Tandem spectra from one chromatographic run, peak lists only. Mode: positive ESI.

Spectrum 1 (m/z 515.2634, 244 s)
mass/charge | 497.2637 | 335.1695 | 351.1567 | 479.2596 | 333.1306 | 153.0067 | 496.5903 | 317.1398 | 147.0279 | 171.1404
Height | 100 | 43 | 30 | 30 | 15 | 8 | 6 | 5 | 5 | 5

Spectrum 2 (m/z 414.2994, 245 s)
mass/charge | 396.2762 | 395.2908 | 397.2316 | 358.2942 | 329.2622 | 386.3565 | 357.2199 | 346.2822 | 379.2720 | 354.2390
Height | 100 | 40 | 23 | 11 | 6 | 6 | 6 | 5 | 5 | 5

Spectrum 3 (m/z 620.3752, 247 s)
mass/charge | 507.2830 | 592.3821 | 521.3007 | 602.3730 | 408.2497 | 544.3874 | 535.2856 | 575.3795 | 549.3251 | 309.1220
Height | 100 | 94 | 88 | 35 | 32 | 28 | 26 | 19 | 19 | 10

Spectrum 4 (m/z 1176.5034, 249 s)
mass/charge | 1158.6486 | 1140.6876 | 1144.8013 | 1159.6488 | 1050.9491 | 1130.9253 | 1141.8805 | 644.3997 | 865.6501 | 1086.6527
Height | 100 | 22 | 9 | 9 | 8 | 7 | 6 | 6 | 6 | 5

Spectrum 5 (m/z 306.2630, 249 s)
mass/charge | 288.1448 | 289.0892 | 122.0978 | 258.2099 | 278.0594 | 246.0723 | 234.0921 | 270.1868 | 274.1883 | 208.1496
Height | 100 | 44 | 28 | 13 | 7 | 7 | 7 | 7 | 6 | 5

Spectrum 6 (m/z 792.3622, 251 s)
mass/charge | 775.3406 | 517.1652 | 774.3849 | 431.1040 | 345.0851 | 326.9973 | 603.1863 | 240.9355 | 689.2333 | 413.2225
Height | 100 | 60 | 43 | 37 | 28 | 26 | 22 | 21 | 15 | 13

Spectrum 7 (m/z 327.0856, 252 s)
mass/charge | 309.1387 | 308.2036 | 313.0016 | 310.1867 | 281.0146 | 227.0642 | 299.2156 | 271.1221 | 291.2498 | 285.1621
Height | 100 | 14 | 13 | 12 | 11 | 9 | 9 | 7 | 7 | 7

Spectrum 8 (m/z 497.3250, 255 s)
mass/charge | 479.3148 | 497.3278 | 461.3042 | 135.1165 | 395.2567 | 239.0909 | 133.1008 | 411.2516 | 147.0800 | 405.2414
Height | 100 | 80 | 60 | 56 | 49 | 43 | 32 | 30 | 28 | 24

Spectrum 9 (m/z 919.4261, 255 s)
mass/charge | 901.5362 | 900.7909 | 883.5500 | 859.4462 | 887.5756 | 875.5919 | 902.5927 | 649.7249 | 884.6676 | 861.5321
Height | 100 | 15 | 15 | 12 | 10 | 8 | 6 | 6 | 6 | 6

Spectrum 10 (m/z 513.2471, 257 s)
mass/charge | 495.2634 | 349.1321 | 335.1559 | 477.2906 | 331.1512 | 153.0127 | 171.0308 | 147.0251 | 313.1230 | 299.0748
Height | 100 | 38 | 33 | 11 | 8 | 8 | 6 | 6 | 6 | 3

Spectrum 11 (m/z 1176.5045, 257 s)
mass/charge | 1158.6838 | 1144.6697 | 1140.6787 | 1118.8129 | 1116.4338 | 662.4779 | 1133.1647 | 1056.1697 | 679.4272 | 661.4601
Height | 100 | 17 | 13 | 10 | 9 | 7 | 7 | 7 | 6 | 6

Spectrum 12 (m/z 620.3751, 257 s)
mass/charge | 507.2641 | 592.3704 | 521.2818 | 602.3196 | 535.2834 | 408.1992 | 549.2387 | 575.3273 | 544.3660 | 295.0461
Height | 100 | 89 | 78 | 44 | 28 | 23 | 18 | 18 | 14 | 13

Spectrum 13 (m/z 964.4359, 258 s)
mass/charge | 155.0698 | 241.1064 | 173.0803 | 259.1168
Height | 100 | 11 | 5 | 4

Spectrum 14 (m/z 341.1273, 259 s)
mass/charge | 341.1274 | 326.0413 | 323.1646 | 285.0749
Height | 100 | 2 | 1 | 1

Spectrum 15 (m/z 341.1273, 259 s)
mass/charge | 323.1702 | 285.0442 | 281.2040 | 299.1676 | 295.1141 | 313.1646 | 324.1498 | 305.1979 | 297.1054 | 283.1463
Height | 100 | 19 | 17 | 16 | 13 | 9 | 8 | 8 | 7 | 6

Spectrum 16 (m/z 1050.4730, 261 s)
mass/charge | 1032.7288 | 517.1653 | 327.0607 | 603.3407 | 689.2767 | 585.2443 | 431.2235 | 240.9873 | 413.0974 | 499.1039
Height | 100 | 83 | 73 | 69 | 69 | 56 | 55 | 52 | 51 | 49

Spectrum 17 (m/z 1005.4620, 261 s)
mass/charge | 987.6303 | 986.8293 | 988.5916 | 973.3070 | 969.7596 | 996.1794 | 961.5768 | 936.6511 | 947.2733 | 590.6755
Height | 100 | 43 | 17 | 17 | 15 | 14 | 13 | 10 | 8 | 8

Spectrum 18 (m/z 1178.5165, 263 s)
mass/charge | 1160.8292 | 1161.8662 | 1160.1372 | 1135.8450 | 599.2516 | 1142.7377 | 399.3066 | 1134.6177 | 1110.6278 | 772.7047
Height | 100 | 15 | 13 | 11 | 9 | 9 | 7 | 6 | 5 | 5

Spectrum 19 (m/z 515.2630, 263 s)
mass/charge | 497.3226 | 479.2916 | 335.2114 | 351.1848 | 333.2100 | 153.0614 | 317.1682 | 299.1423 | 171.0742 | 147.0476
Height | 100 | 28 | 26 | 19 | 12 | 12 | 8 | 7 | 7 | 6

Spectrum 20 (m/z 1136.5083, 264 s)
mass/charge | 327.0440 | 517.2155 | 671.0699 | 603.2331 | 413.0345 | 585.2029 | 499.2479 | 431.2101 | 689.3159 | 240.9355
Height | 100 | 99 | 90 | 90 | 87 | 86 | 82 | 79 | 63 | 53

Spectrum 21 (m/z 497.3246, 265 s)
mass/charge | 479.3150 | 497.3292 | 147.0800 | 461.3044 | 135.1164 | 395.2565 | 145.0646 | 239.0909 | 411.2516 | 133.1008
Height | 100 | 85 | 70 | 66 | 61 | 58 | 41 | 37 | 25 | 24

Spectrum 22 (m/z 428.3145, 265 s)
mass/charge | 410.2165 | 411.1942 | 393.2756 | 360.2836 | 215.1672 | 392.2691 | 382.3076 | 372.1832 | 384.4008 | 358.2501
Height | 100 | 32 | 17 | 14 | 13 | 10 | 7 | 7 | 6 | 6

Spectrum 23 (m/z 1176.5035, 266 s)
mass/charge | 1158.9490 | 1110.9861 | 1146.7161 | 916.3060 | 1140.6487 | 630.4922 | 612.7331 | 891.1403 | 1134.1649 | 1145.7382
Height | 100 | 43 | 30 | 29 | 26 | 23 | 21 | 18 | 18 | 14

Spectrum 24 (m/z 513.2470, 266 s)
mass/charge | 495.2300 | 349.1075 | 335.1447 | 153.0087 | 331.1338 | 147.0081 | 171.0192 | 313.1085 | 477.2842 | 317.1354
Height | 100 | 46 | 43 | 10 | 9 | 8 | 8 | 7 | 6 | 5

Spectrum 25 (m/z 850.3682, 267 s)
mass/charge | 184.0729 | 196.1334 | 224.1273 | 227.0909 | 101.0592 | 827.1102 | 200.1631 | 200.8621 | 545.3373 | 348.2249
Height | 100 | 22 | 10 | 9 | 8 | 7 | 6 | 6 | 6 | 5

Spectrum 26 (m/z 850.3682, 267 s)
mass/charge | 832.5115 | 814.6229 | 571.2578 | 833.5507 | 815.4380 | 806.5500 | 818.5269 | 489.2779 | 627.4183 | 822.7851
Height | 100 | 32 | 20 | 14 | 10 | 9 | 7 | 5 | 5 | 5

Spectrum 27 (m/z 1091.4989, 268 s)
mass/charge | 1073.7482 | 1047.7710 | 834.5854 | 989.6939 | 1031.6119 | 610.6246 | 431.1976 | 709.3510 | 987.3198 | 1009.4805
Height | 100 | 13 | 9 | 9 | 9 | 8 | 8 | 8 | 8 | 8

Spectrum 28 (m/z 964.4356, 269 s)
mass/charge | 155.0697 | 241.1063 | 259.1164 | 173.0803 | 345.1518
Height | 100 | 10 | 5 | 4 | 2

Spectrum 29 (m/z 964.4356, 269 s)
mass/charge | 946.6439 | 947.5402 | 517.2577 | 603.2800 | 431.2009 | 499.0054 | 689.3368 | 327.0854 | 240.9695 | 345.1034
Height | 100 | 81 | 80 | 77 | 76 | 65 | 63 | 62 | 57 | 54

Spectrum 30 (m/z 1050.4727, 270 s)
mass/charge | 603.3087 | 240.9997 | 327.0123 | 517.2961 | 499.0634 | 431.1636 | 413.0706 | 585.2341 | 671.2435 | 689.2509
Height | 100 | 80 | 78 | 77 | 77 | 74 | 69 | 62 | 58 | 56

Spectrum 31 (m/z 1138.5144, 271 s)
mass/charge | 326.9140 | 586.1890 | 414.1171 | 431.2212 | 499.1472 | 585.0745 | 500.1864 | 672.2214 | 605.2116 | 603.3150
Height | 100 | 82 | 76 | 72 | 69 | 67 | 67 | 65 | 64 | 63

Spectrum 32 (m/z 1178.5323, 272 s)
mass/charge | 1160.7355 | 1161.8475 | 1135.8213 | 1143.8448 | 663.5275 | 1105.7316 | 1150.8824 | 973.9706 | 1134.6765 | 599.2341
Height | 100 | 32 | 31 | 27 | 15 | 14 | 10 | 9 | 8 | 7

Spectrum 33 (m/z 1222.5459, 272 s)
mass/charge | 413.0054 | 517.2024 | 499.0217 | 326.9756 | 431.0871 | 585.2592 | 603.2864 | 671.3641 | 689.2662 | 345.1494
Height | 100 | 100 | 99 | 97 | 94 | 92 | 81 | 64 | 63 | 54

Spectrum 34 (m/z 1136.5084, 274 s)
mass/charge | 327.0231 | 585.1861 | 413.0745 | 517.2416 | 431.2452 | 603.2801 | 499.2271 | 241.0535 | 671.2773 | 345.1605
Height | 100 | 96 | 92 | 84 | 77 | 76 | 69 | 59 | 55 | 51

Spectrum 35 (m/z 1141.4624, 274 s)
mass/charge | 1141.4631 | 625.2453 | 711.2820 | 797.3177 | 539.2087 | 883.3550 | 1055.4279 | 969.3907 | 453.1719 | 367.1354
Height | 100 | 15 | 15 | 13 | 12 | 11 | 9 | 9 | 8 | 6

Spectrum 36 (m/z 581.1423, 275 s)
mass/charge | 563.3096 | 505.9791 | 562.3462 | 513.3109 | 545.3134 | 564.4119 | 507.1121 | 537.3688 | 479.2871 | 549.3428
Height | 100 | 58 | 30 | 21 | 18 | 7 | 6 | 6 | 5 | 5

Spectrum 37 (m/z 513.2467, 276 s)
mass/charge | 495.2345 | 335.1272 | 349.1006 | 153.0017 | 147.0085 | 171.0356 | 331.0905 | 299.1078 | 313.0809 | 317.1244
Height | 100 | 50 | 45 | 10 | 9 | 8 | 7 | 6 | 5 | 5

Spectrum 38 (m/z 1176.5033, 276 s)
mass/charge | 1158.7244 | 1140.5662 | 1144.4969 | 1133.0289 | 1046.5712 | 1132.3480 | 939.6959 | 992.3856 | 1012.5009 | 1114.7430
Height | 100 | 23 | 18 | 18 | 13 | 12 | 11 | 9 | 9 | 9

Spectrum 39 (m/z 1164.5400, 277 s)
mass/charge | 326.9406 | 1146.7059 | 413.0022 | 499.1404 | 345.0486 | 431.1296 | 517.1525 | 584.9880 | 241.0558 | 603.3098
Height | 100 | 72 | 66 | 59 | 58 | 55 | 54 | 53 | 45 | 40

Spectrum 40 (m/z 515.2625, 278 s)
mass/charge | 497.2664 | 351.1521 | 479.2820 | 335.1177 | 333.1342 | 153.0276 | 496.5558 | 315.1981 | 170.9885 | 447.3368
Height | 100 | 29 | 24 | 24 | 15 | 9 | 7 | 6 | 6 | 5

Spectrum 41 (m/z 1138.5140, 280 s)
mass/charge | 327.1079 | 499.3698 | 518.2426 | 586.2747 | 605.3632 | 500.2354 | 431.1754 | 345.2137 | 672.2953 | 585.2625
Height | 100 | 92 | 91 | 90 | 89 | 89 | 88 | 85 | 81 | 75

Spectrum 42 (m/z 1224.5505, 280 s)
mass/charge | 155.0697 | 156.0730 | 241.1064 | 709.3563 | 242.1097 | 710.3613 | 173.0801 | 259.1158 | 157.0742
Height | 100 | 23 | 10 | 5 | 4 | 3 | 3 | 2 | 2

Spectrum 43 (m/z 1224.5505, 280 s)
mass/charge | 327.0969 | 586.1644 | 431.1725 | 413.1729 | 500.2051 | 758.3499 | 671.3553 | 499.1841 | 585.0100 | 672.3191
Height | 100 | 80 | 68 | 66 | 61 | 61 | 56 | 56 | 56 | 53

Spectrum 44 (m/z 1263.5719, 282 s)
mass/charge | 1245.6886 | 1231.7595 | 1246.8206 | 1161.3466 | 1157.3562 | 1227.6639 | 1233.7800 | 1143.5245 | 1235.4652 | 1023.6780
Height | 100 | 25 | 22 | 21 | 18 | 15 | 14 | 12 | 11 | 11

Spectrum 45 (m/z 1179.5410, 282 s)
mass/charge | 1161.7432 | 1136.8922 | 1162.8643 | 1144.8256 | 1143.7173 | 1135.6953 | 1147.6244 | 1047.8942 | 1125.6674 | 665.5297
Height | 100 | 23 | 21 | 10 | 8 | 6 | 5 | 4 | 4 | 4

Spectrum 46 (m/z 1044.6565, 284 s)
mass/charge | 661.4401 | 1026.7368 | 643.4325 | 675.5559 | 592.4543 | 879.6973 | 861.6917 | 679.4590 | 1027.7083
Height | 100 | 42 | 35 | 6 | 6 | 5 | 4 | 3 | 2

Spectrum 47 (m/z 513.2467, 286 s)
mass/charge | 495.2674 | 335.1558 | 349.1370 | 171.0377 | 153.0190 | 147.0224 | 317.1390 | 299.0994 | 331.1245 | 313.1088
Height | 100 | 58 | 33 | 15 | 14 | 14 | 14 | 11 | 7 | 6

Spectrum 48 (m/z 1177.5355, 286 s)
mass/charge | 1159.8252 | 1159.1252 | 1133.7609 | 1141.7670 | 1145.6974 | 1105.8091 | 1077.7963 | 1168.9623 | 603.2182 | 791.5988
Height | 100 | 27 | 19 | 17 | 16 | 16 | 15 | 12 | 12 | 10

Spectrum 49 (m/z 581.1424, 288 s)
mass/charge | 563.3715 | 562.3712 | 545.3730 | 513.3414 | 564.2966 | 549.3224 | 546.3013 | 495.3522 | 479.3399 | 521.3571
Height | 100 | 36 | 22 | 22 | 14 | 9 | 8 | 7 | 6 | 6

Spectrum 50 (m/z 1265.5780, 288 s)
mass/charge | 1247.7335 | 1221.8695 | 1229.6204 | 1246.9746 | 1233.8801 | 1215.0811 | 1203.5693 | 871.4555 | 769.3586 | 1163.6985
Height | 100 | 40 | 20 | 20 | 19 | 10 | 9 | 9 | 8 | 8

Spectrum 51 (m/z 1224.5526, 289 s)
mass/charge | 155.0697 | 156.0730 | 241.1063 | 242.1108 | 173.0795 | 157.0748 | 710.3569
Height | 100 | 24 | 10 | 4 | 4 | 3 | 2

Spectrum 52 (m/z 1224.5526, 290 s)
mass/charge | 327.2521 | 1206.5825 | 586.2690 | 604.2452 | 499.2739 | 412.9380 | 673.3654 | 671.5588 | 414.0862 | 431.1754
Height | 100 | 99 | 89 | 89 | 80 | 79 | 78 | 76 | 75 | 74

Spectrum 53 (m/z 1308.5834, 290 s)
mass/charge | 671.1949 | 412.9484 | 757.2479 | 327.2252 | 431.1062 | 499.2218 | 603.2778 | 517.2172 | 585.2627 | 689.4464
Height | 100 | 94 | 84 | 76 | 74 | 74 | 73 | 73 | 72 | 60

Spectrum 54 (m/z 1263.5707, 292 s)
mass/charge | 1245.6309 | 1231.9156 | 1246.5060 | 1227.5682 | 1244.9731 | 1219.7263 | 1203.2128 | 687.5723 | 1171.2471 | 922.8438
Height | 100 | 25 | 19 | 17 | 14 | 12 | 11 | 10 | 8 | 8

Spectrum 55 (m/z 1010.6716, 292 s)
mass/charge | 627.4084 | 992.6483 | 609.4926 | 879.6497 | 861.5112 | 645.3978 | 558.3113 | 993.4438 | 974.6643 | 628.1606
Height | 100 | 45 | 32 | 9 | 6 | 4 | 4 | 3 | 3 | 3

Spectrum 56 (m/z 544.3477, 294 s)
mass/charge | 445.3265 | 516.3802 | 499.3499 | 526.3593 | 346.1873 | 397.2764 | 444.7054 | 473.2661 | 417.2758 | 455.2328
Height | 100 | 73 | 19 | 17 | 9 | 8 | 8 | 7 | 5 | 4

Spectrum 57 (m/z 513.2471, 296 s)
mass/charge | 495.2413 | 349.1170 | 335.1446 | 331.1291 | 153.0064 | 171.0224 | 147.0260 | 313.1046 | 317.0888 | 299.1788
Height | 100 | 42 | 41 | 26 | 20 | 14 | 12 | 11 | 6 | 6

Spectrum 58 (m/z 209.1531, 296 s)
mass/charge | 191.1248 | 153.0559 | 165.1780 | 181.2167 | 135.0805 | 149.1552 | 109.0907 | 151.1651 | 99.0795 | 137.1246
Height | 100 | 17 | 11 | 10 | 9 | 6 | 6 | 5 | 5 | 4

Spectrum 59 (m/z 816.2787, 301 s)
mass/charge | 563.1343 | 309.0198 | 399.0847 | 427.0795 | 291.0141 | 681.0427 | 798.5244 | 562.0360 | 545.1468 | 381.0460
Height | 100 | 83 | 33 | 23 | 22 | 15 | 13 | 10 | 10 | 7

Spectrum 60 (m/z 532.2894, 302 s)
mass/charge | 515.0575 | 498.0312 | 470.0359 | 290.2685 | 487.0640 | 513.4124 | 516.0431 | 442.0418 | 147.0800 | 514.3411
Height | 100 | 22 | 15 | 11 | 11 | 10 | 9 | 8 | 6 | 4

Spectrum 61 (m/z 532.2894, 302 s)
mass/charge | 514.3877 | 515.2142 | 532.2965 | 513.3906 | 496.2640 | 497.3401 | 480.3785 | 290.2780 | 472.3378 | 487.2507
Height | 100 | 59 | 24 | 22 | 18 | 15 | 12 | 8 | 7 | 7

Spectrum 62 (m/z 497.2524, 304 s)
mass/charge | 479.2715 | 349.1262 | 461.2903 | 171.0396 | 335.1700 | 480.2435 | 153.0467 | 301.1013 | 429.1769 | 147.0444
Height | 100 | 67 | 20 | 17 | 14 | 13 | 11 | 9 | 7 | 7

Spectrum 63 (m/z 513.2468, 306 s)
mass/charge | 495.2357 | 349.1192 | 335.1182 | 331.0807 | 477.3040 | 152.9694 | 147.0084 | 313.0825 | 170.9899 | 445.2348
Height | 100 | 34 | 27 | 13 | 9 | 7 | 7 | 5 | 5 | 4

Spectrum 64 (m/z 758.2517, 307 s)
mass/charge | 600.1471 | 713.2308 | 515.0576 | 628.1417 | 532.0849 | 533.0691
Height | 100 | 15 | 15 | 9 | 5 | 2

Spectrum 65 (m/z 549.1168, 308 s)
mass/charge | 549.1169 | 521.2538 | 521.1212 | 400.0923 | 493.2579 | 531.2393
Height | 100 | 8 | 2 | 1 | 1 | 1

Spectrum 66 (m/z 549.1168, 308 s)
mass/charge | 531.4023 | 530.4255 | 513.3765 | 481.3976 | 521.3456 | 532.4655 | 489.3000 | 479.3956 | 517.4521 | 493.3129
Height | 100 | 40 | 19 | 16 | 16 | 10 | 7 | 6 | 6 | 6

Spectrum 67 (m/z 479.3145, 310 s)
mass/charge | 461.2825 | 423.2488 | 395.2500 | 443.2794 | 460.4338 | 421.1797 | 377.2020 | 405.2547 | 451.3477 | 462.2775
Height | 100 | 11 | 11 | 7 | 5 | 5 | 4 | 4 | 4 | 4

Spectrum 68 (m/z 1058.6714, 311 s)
mass/charge | 661.4031 | 1040.6722 | 643.4088 | 675.4468 | 893.7202 | 657.4903 | 1041.6095 | 625.3545 | 1022.7081 | 875.7119
Height | 100 | 35 | 29 | 13 | 6 | 4 | 4 | 3 | 3 | 3

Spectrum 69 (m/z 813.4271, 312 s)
mass/charge | 795.4924 | 646.3554 | 769.4935 | 551.3462 | 777.4999 | 753.5752 | 662.3400 | 796.4422 | 569.4507 | 400.2102
Height | 100 | 27 | 22 | 19 | 8 | 7 | 7 | 7 | 7 | 6

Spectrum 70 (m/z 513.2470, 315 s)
mass/charge | 495.2555 | 335.1419 | 349.1294 | 477.3694 | 317.1260 | 153.1166 | 147.0192 | 171.0367 | 445.2862 | 442.2751
Height | 100 | 47 | 41 | 10 | 8 | 8 | 7 | 7 | 7 | 6

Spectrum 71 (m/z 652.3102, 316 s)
mass/charge | 565.2874 | 495.1580 | 467.1936 | 449.1969 | 477.2142 | 309.0690 | 537.1306 | 379.0171 | 634.4850 | 564.3407
Height | 100 | 67 | 61 | 58 | 52 | 51 | 44 | 28 | 28 | 20

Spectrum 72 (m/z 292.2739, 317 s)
mass/charge | 243.2202 | 273.2361 | 122.0191 | 244.2294 | 242.2122 | 123.0654 | 119.1343
Height | 100 | 37 | 18 | 11 | 10 | 7 | 2

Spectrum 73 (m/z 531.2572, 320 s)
mass/charge | 513.3204 | 495.3358 | 514.3378 | 367.1491 | 463.2941 | 512.3549 | 477.3998 | 497.3967 | 479.3959 | 475.2668
Height | 100 | 18 | 9 | 8 | 8 | 6 | 5 | 4 | 4 | 4

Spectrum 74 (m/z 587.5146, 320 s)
mass/charge | 569.4150 | 298.2241 | 419.3711 | 272.2388 | 568.5396 | 570.4343 | 290.2601 | 551.4684 | 316.2653 | 514.3727
Height | 100 | 45 | 28 | 20 | 19 | 18 | 16 | 14 | 14 | 13

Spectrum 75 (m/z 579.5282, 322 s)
mass/charge | 561.3018 | 562.3324 | 511.2068 | 543.3165 | 291.2705 | 290.2475 | 570.9507 | 535.3365 | 493.3640 | 495.3287
Height | 100 | 28 | 25 | 15 | 14 | 13 | 7 | 6 | 6 | 6

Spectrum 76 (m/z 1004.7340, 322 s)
mass/charge | 986.6928 | 1004.7310 | 972.6641 | 987.6685 | 891.5980 | 976.7802 | 290.2882 | 985.9957 | 705.5790 | 968.5899
Height | 100 | 45 | 37 | 23 | 21 | 16 | 15 | 9 | 8 | 7

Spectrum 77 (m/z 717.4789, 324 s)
mass/charge | 688.5050 | 603.5005 | 689.4985 | 604.4483 | 671.4577 | 672.4897 | 602.5413 | 698.5038 | 699.4518 | 617.4903
Height | 100 | 100 | 79 | 58 | 41 | 28 | 27 | 24 | 24 | 16

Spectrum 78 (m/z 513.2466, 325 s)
mass/charge | 495.2619 | 335.1850 | 349.1508 | 442.2553 | 477.3106 | 147.0371 | 153.0576 | 317.1609 | 171.1487 | 331.1522
Height | 100 | 51 | 46 | 15 | 11 | 8 | 7 | 7 | 6 | 5

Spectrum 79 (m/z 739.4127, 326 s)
mass/charge | 711.4210 | 640.3994 | 721.4553 | 694.4260 | 493.3328 | 592.4219 | 547.3842 | 671.4501 | 465.3517 | 394.2448
Height | 100 | 72 | 57 | 49 | 42 | 32 | 15 | 12 | 11 | 11

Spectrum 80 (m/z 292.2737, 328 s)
mass/charge | 243.1896 | 273.1916 | 122.0528 | 242.2247 | 244.2733 | 274.2589 | 122.9892
Height | 100 | 33 | 16 | 13 | 12 | 6 | 5

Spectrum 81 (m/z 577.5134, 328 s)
mass/charge | 290.2686 | 542.2526 | 288.2525 | 289.2570 | 309.1846 | 401.1955 | 147.0437 | 524.2412 | 521.2526 | 549.1923
Height | 100 | 47 | 38 | 7 | 7 | 5 | 4 | 3 | 3 | 2

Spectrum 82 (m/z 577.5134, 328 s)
mass/charge | 290.2280 | 559.3161 | 288.2216 | 560.2793 | 542.2917 | 289.2766 | 541.3712 | 509.3804 | 521.2733
Height | 100 | 15 | 13 | 8 | 5 | 3 | 3 | 2 | 2

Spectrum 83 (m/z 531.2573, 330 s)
mass/charge | 513.2391 | 495.2885 | 367.1609 | 463.2526 | 514.1295 | 475.2461 | 477.3271 | 429.0984 | 485.3732 | 471.2950
Height | 100 | 15 | 11 | 9 | 7 | 6 | 5 | 4 | 4 | 4

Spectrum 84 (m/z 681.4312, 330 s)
mass/charge | 534.3890 | 653.4655 | 421.3555 | 663.4694 | 636.4640 | 568.4354 | 308.1795 | 523.3267 | 393.3010 | 645.4811
Height | 100 | 58 | 28 | 22 | 9 | 4 | 3 | 3 | 3 | 2

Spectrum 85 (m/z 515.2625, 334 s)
mass/charge | 258.2420 | 147.0800 | 163.0748 | 153.0905 | 497.2809 | 454.1052 | 111.0798 | 171.1013 | 133.1004 | 269.1366
Height | 100 | 93 | 64 | 12 | 6 | 5 | 5 | 5 | 4 | 4

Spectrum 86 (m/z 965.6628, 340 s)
mass/charge | 298.2118 | 441.2892 | 412.2972 | 554.3730 | 440.2855 | 299.2150 | 483.3352 | 369.2485 | 370.2521 | 555.3754
Height | 100 | 77 | 75 | 74 | 70 | 68 | 67 | 65 | 64 | 55

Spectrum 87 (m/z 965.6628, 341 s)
mass/charge | 852.6447 | 851.7075 | 947.6890 | 946.6998 | 937.7119 | 894.7057 | 920.7227 | 738.5939 | 936.6703 | 780.6572
Height | 100 | 90 | 65 | 37 | 33 | 32 | 28 | 25 | 24 | 24

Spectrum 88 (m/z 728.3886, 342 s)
mass/charge | 439.3550 | 710.4931 | 657.4316 | 629.3668 | 558.2838 | 700.5042 | 536.4218 | 346.1334 | 488.2538 | 683.3621
Height | 100 | 88 | 87 | 74 | 54 | 53 | 52 | 49 | 38 | 38

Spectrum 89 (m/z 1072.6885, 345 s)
mass/charge | 643.3782 | 625.3668 | 481.3280 | 566.4152 | 296.1971 | 201.1222 | 661.3900 | 394.2935 | 314.2071 | 594.4096
Height | 100 | 67 | 65 | 52 | 33 | 30 | 29 | 28 | 27 | 24

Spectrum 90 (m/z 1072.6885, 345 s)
mass/charge | 661.3932 | 1054.6281 | 643.3651 | 1036.4854 | 907.6484 | 592.3842 | 1055.5269 | 889.6813 | 662.3126 | 679.5050
Height | 100 | 40 | 35 | 6 | 6 | 5 | 5 | 4 | 3 | 3

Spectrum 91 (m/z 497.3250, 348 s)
mass/charge | 147.0802 | 479.3154 | 497.3297 | 461.3050 | 109.1009 | 135.1166 | 343.1897 | 395.2573 | 123.1165 | 355.1898
Height | 100 | 77 | 74 | 61 | 46 | 31 | 30 | 29 | 25 | 25

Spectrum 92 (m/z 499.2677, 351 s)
mass/charge | 481.2853 | 335.1685 | 133.0460 | 147.0157 | 463.2801 | 299.1050 | 431.3248 | 482.3220 | 153.0513 | 365.1369
Height | 100 | 45 | 37 | 13 | 13 | 9 | 8 | 7 | 7 | 7

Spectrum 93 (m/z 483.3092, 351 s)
mass/charge | 465.2984 | 483.3049 | 447.2879 | 415.2469 | 225.0753 | 409.2361 | 135.1165 | 395.2566 | 387.2542 | 133.1009
Height | 100 | 100 | 61 | 34 | 34 | 30 | 26 | 23 | 20 | 20

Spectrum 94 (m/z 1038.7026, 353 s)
mass/charge | 609.3954 | 594.4077 | 566.4121 | 591.3856 | 481.3293 | 314.2052 | 627.4045 | 296.1967 | 412.3013 | 394.2952
Height | 100 | 39 | 33 | 31 | 30 | 29 | 29 | 27 | 26 | 25

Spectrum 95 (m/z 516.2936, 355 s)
mass/charge | 498.2566 | 499.2513 | 290.2109 | 480.2892 | 448.3499 | 470.4068 | 274.2853 | 352.2266 | 481.2827 | 351.1628
Height | 100 | 77 | 23 | 18 | 8 | 6 | 5 | 5 | 5 | 5

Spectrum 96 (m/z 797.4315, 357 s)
mass/charge | 779.4374 | 630.3422 | 753.4596 | 535.3454 | 780.4844 | 686.4063 | 646.3399 | 536.3102 | 751.4935 | 665.4933
Height | 100 | 41 | 25 | 21 | 10 | 9 | 7 | 6 | 6 | 6

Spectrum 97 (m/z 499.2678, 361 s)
mass/charge | 481.2722 | 335.1651 | 133.0487 | 147.0268 | 299.1262 | 317.1571 | 153.0164 | 463.3058 | 431.2023 | 171.0443
Height | 100 | 79 | 16 | 12 | 10 | 9 | 8 | 6 | 6 | 5

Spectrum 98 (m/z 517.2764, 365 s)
mass/charge | 499.3022 | 461.2201 | 500.3313 | 377.1426 | 353.1213 | 449.2300 | 481.3708 | 393.2211 | 459.2688 | 473.2911
Height | 100 | 59 | 49 | 22 | 20 | 20 | 8 | 8 | 7 | 4

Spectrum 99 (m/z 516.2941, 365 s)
mass/charge | 499.2925 | 498.4913 | 290.2384 | 480.3886 | 452.9095 | 448.1173 | 351.0169 | 481.4130 | 271.1629 | 336.1314
Height | 100 | 44 | 10 | 6 | 4 | 4 | 4 | 3 | 3 | 3

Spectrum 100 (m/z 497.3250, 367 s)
mass/charge | 497.3294 | 479.3154 | 461.3050 | 147.0801 | 239.0909 | 423.2523 | 429.2627 | 307.1529 | 161.0594 | 135.1165
Height | 100 | 99 | 58 | 49 | 37 | 30 | 28 | 28 | 27 | 27

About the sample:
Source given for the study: soil microbial community
Instrument: LTQ Orbitrap Velos Pro
Treatment: dry soil, no rewetting
Method: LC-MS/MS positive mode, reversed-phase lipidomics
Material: arid grassland soil
Time: 0 min after wet-up
Project: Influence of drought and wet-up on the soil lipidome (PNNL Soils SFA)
